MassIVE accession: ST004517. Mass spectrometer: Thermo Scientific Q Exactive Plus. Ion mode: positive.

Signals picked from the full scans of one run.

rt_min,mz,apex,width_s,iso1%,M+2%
11.46,167.1430,2.3e6,4,-,-
11.46,599.1119,1.9e6,6,37,-
11.46,588.1054,1.9e6,6,-,-
11.46,598.8612,1.7e6,6,70,-
11.46,587.8545,1.7e6,6,68,-
11.46,249.1849,1.5e6,4,-,-
11.46,533.0726,1.4e6,3,-,-
11.46,532.8220,1.4e6,3,76,-
11.46,403.2465,1.3e6,3,49,-
11.46,267.1954,1.2e6,4,-,-
11.46,303.2165,8.4e5,3,-,-
11.46,586.3423,8.2e5,5,-,-
11.46,149.1325,7.8e5,4,-,-
11.46,285.2059,7.4e5,4,-,-
11.46,687.3847,7.1e5,3,-,-
11.46,594.8552,6.2e5,5,-,-
11.46,590.5988,6.1e5,5,-,-
11.46,582.0856,6.0e5,6,-,-
11.46,571.0791,5.4e5,6,-,-
11.46,586.0914,5.3e5,6,75,-
11.46,778.1286,5.2e5,4,-,-
11.46,570.8277,4.9e5,6,85,-
11.46,738.4279,4.9e5,5,92,-
11.46,590.3482,4.8e5,6,-,-
11.46,805.4854,4.7e5,3,-,-
11.46,579.5926,4.7e5,6,-,-
11.46,305.1859,4.6e5,5,-,-
11.47,610.1187,1.5e6,6,-,-
11.47,544.0792,1.4e6,4,-,-
11.47,609.8679,1.3e6,6,97,-
11.47,231.1592,9.1e5,4,-,-
11.47,605.8616,6.6e5,5,-,-
11.47,605.6110,6.1e5,5,65,-
11.47,550.5785,6.0e5,3,68,-
11.47,213.1485,5.9e5,3,-,-
11.47,597.0977,5.8e5,5,58,-
11.47,538.0590,5.6e5,6,-,-
11.47,550.8299,5.5e5,3,-,-
11.47,593.0920,5.3e5,5,-,-
11.47,461.2902,5.1e5,3,-,-
11.47,539.5717,5.0e5,6,61,-
11.47,592.8411,5.0e5,5,77,-
11.47,597.3476,5.0e5,4,-,-
11.47,595.1067,4.9e5,5,-,-
11.47,539.8230,4.8e5,6,-,-
11.47,531.3100,4.7e5,6,-,-
11.47,601.3536,4.7e5,10,-,-
11.47,601.6057,4.7e5,4,-,-
11.47,535.5659,4.7e5,6,-,-
11.48,632.1315,1.7e6,6,45,-
11.48,621.1249,1.6e6,6,39,-
11.48,620.8740,1.3e6,6,91,-
11.48,631.8808,1.2e6,6,118,-
11.48,525.5611,6.6e5,3,-,-
11.48,525.3107,6.4e5,3,55,-
11.48,612.6119,6.3e5,5,-,-
11.48,561.8363,6.1e5,6,-,-
11.48,615.1053,5.9e5,5,-,-
11.48,604.0986,5.2e5,5,-,-
11.48,549.0656,5.1e5,6,-,-
11.48,557.3286,5.1e5,4,60,-
11.48,616.8688,5.0e5,5,-,-
11.48,542.3157,5.0e5,6,-,-
11.48,608.1041,4.9e5,4,-,-
11.48,627.8745,4.9e5,5,-,-
11.48,608.3555,4.8e5,6,-,-
11.48,619.3622,4.7e5,7,-,-
11.50,654.1446,1.7e6,5,-,-
11.50,643.1382,1.4e6,5,-,-
11.50,642.8871,1.1e6,6,95,-
11.50,653.8937,1.0e6,5,104,-
11.50,536.5676,8.4e5,4,-,-
11.50,547.3235,7.7e5,4,61,-
11.50,547.5742,7.1e5,4,-,-
11.50,564.3291,7.0e5,5,-,-
11.50,654.6463,6.1e5,4,-,-
11.50,575.3357,5.9e5,6,41,-
11.50,638.8814,5.8e5,4,-,-
11.50,536.3150,5.6e5,6,75,-
11.50,568.5858,5.4e5,6,-,-
11.50,550.3402,5.3e5,5,-,-
11.50,564.0783,5.3e5,6,82,-
11.50,572.5917,5.1e5,6,-,-
11.50,626.1119,5.0e5,5,-,-
11.50,731.4112,4.8e5,3,-,-
11.50,630.3672,4.7e5,6,-,-
11.50,641.1232,4.6e5,4,58,-
11.51,508.1810,2.0e6,3,27,-
11.51,491.1545,1.6e6,3,-,-
11.51,513.1364,1.3e6,3,-,-
11.51,676.1575,1.2e6,4,41,-
11.51,665.1510,1.1e6,5,45,-
11.51,664.8999,9.5e5,5,99,-
11.51,558.5808,8.4e5,5,-,-
11.51,675.9068,7.9e5,4,123,-
11.51,558.3300,7.7e5,5,51,-
11.51,610.6202,5.0e5,5,-,-
11.51,594.6042,4.9e5,5,-,-
11.51,581.8341,4.8e5,5,101,-
11.52,440.3217,9.9e5,8,22,-
11.52,687.1643,9.3e5,4,-,-
11.52,569.3367,9.2e5,6,62,-
11.52,569.5873,9.1e5,6,-,-
11.52,416.2465,8.1e5,6,-,-
11.52,580.5939,7.7e5,6,-,-
11.52,580.3405,7.4e5,6,75,-
11.52,697.9201,6.6e5,3,103,-
11.52,687.4148,6.3e5,5,-,-
11.52,635.3788,5.6e5,9,-,-
11.54,303.1704,3.6e6,4,-,-
11.54,425.2319,1.8e6,3,-,-
11.54,591.6002,1.0e6,6,-,-
11.54,613.3625,8.9e5,6,71,-
11.54,613.6135,8.4e5,6,47,-
11.54,720.1835,8.2e5,3,-,-
11.54,698.1705,7.6e5,4,-,-
11.54,602.6066,7.5e5,6,39,-
11.54,591.3518,7.0e5,10,79,-
11.54,709.1770,6.6e5,3,-,-
11.54,602.3558,6.2e5,6,95,-
11.54,668.6457,5.8e5,5,-,-
11.54,657.6394,5.7e5,5,45,-
11.54,708.9260,5.5e5,2,-,-
11.54,537.6448,5.4e5,3,-,-
11.54,649.8868,4.9e5,4,-,-
11.55,300.1595,3.5e6,3,19,-
11.55,553.3388,8.3e5,3,-,-
11.55,624.6198,7.7e5,4,-,-
11.55,579.9547,7.5e5,4,-,-
11.55,588.5594,7.3e5,5,-,-
11.55,615.1757,7.0e5,4,-,-
11.55,544.5327,6.9e5,3,-,-
11.55,624.3671,6.5e5,6,97,-
11.55,646.6330,6.5e5,6,-,-
11.55,635.6265,6.4e5,6,42,-
11.55,597.5655,6.2e5,5,-,-
11.55,597.1635,6.0e5,5,-,-
11.55,657.3881,5.8e5,6,63,-
11.55,570.7484,5.7e5,5,-,-
11.55,606.3715,5.5e5,5,-,-
11.55,553.5388,5.2e5,4,-,-
11.55,552.3201,5.2e5,6,100,-
11.55,679.6521,5.0e5,4,-,-
11.55,646.3818,5.0e5,6,96,-
11.55,561.9430,4.9e5,4,-,-
11.55,544.7337,4.8e5,5,-,-
11.55,731.4410,4.7e5,3,-,-
11.55,553.1374,4.7e5,4,-,-
11.55,731.1900,4.6e5,3,-,-
11.56,562.1435,9.0e5,5,-,-
11.56,597.3655,8.7e5,4,-,-
11.56,614.9753,8.5e5,4,-,-
11.56,606.1697,8.2e5,4,-,-
11.56,570.9492,8.1e5,5,-,-
11.56,632.5857,8.1e5,4,-,-
11.56,623.9812,7.4e5,4,-,-
11.56,579.7540,7.0e5,6,-,-
11.56,579.5536,6.7e5,4,-,-
11.56,632.7863,6.6e5,4,-,-
11.56,588.7600,6.3e5,4,-,-
11.56,605.9695,6.2e5,4,-,-
11.56,571.1498,6.0e5,5,-,-
11.56,459.2377,6.0e5,3,-,-
11.56,562.3464,5.6e5,4,-,-
11.56,407.2793,5.4e5,4,-,-
11.56,566.9961,5.4e5,3,-,-
11.58,552.2075,1.9e6,3,-,-
11.58,557.1626,1.1e6,3,-,-
11.58,659.0015,7.0e5,3,-,-
11.58,650.1958,6.9e5,4,-,-
11.58,641.5915,5.6e5,4,-,-
11.58,650.3975,4.8e5,6,-,-
11.58,668.0074,4.7e5,3,-,-
11.58,615.3784,4.7e5,5,-,-
11.59,271.2270,1.3e6,2,-,-
11.59,253.2164,1.1e6,3,-,-
11.59,289.2375,6.0e5,3,-,-
11.59,641.3921,6.0e5,4,-,-
11.63,596.2340,1.3e6,3,31,-
11.64,260.2587,1.2e6,2,-,-
11.64,333.2637,8.0e5,10,-,-
11.66,302.1754,3.3e6,4,-,-
11.67,357.2792,1.7e6,4,-,-
11.68,640.2604,1.5e6,4,36,-
11.68,517.2434,1.1e6,4,-,-
11.68,520.2902,9.6e5,4,-,-
11.68,459.2380,6.4e5,6,26,-
11.68,319.6302,5.2e5,4,-,-
11.68,297.2427,4.7e5,6,-,-
11.70,355.2270,2.3e6,4,23,-
11.70,443.2430,1.7e6,4,25,-
11.70,425.2324,1.5e6,4,-,-
11.70,385.2011,1.4e6,4,21,-
11.70,416.2466,1.1e6,3,31,-
11.70,483.2355,9.3e5,3,26,-
11.70,595.3498,7.4e5,6,-,-
11.70,368.1890,5.9e5,4,-,-
11.70,684.3991,4.7e5,2,-,-
11.71,684.2858,2.5e6,3,38,-
11.71,359.2582,1.1e6,3,-,-
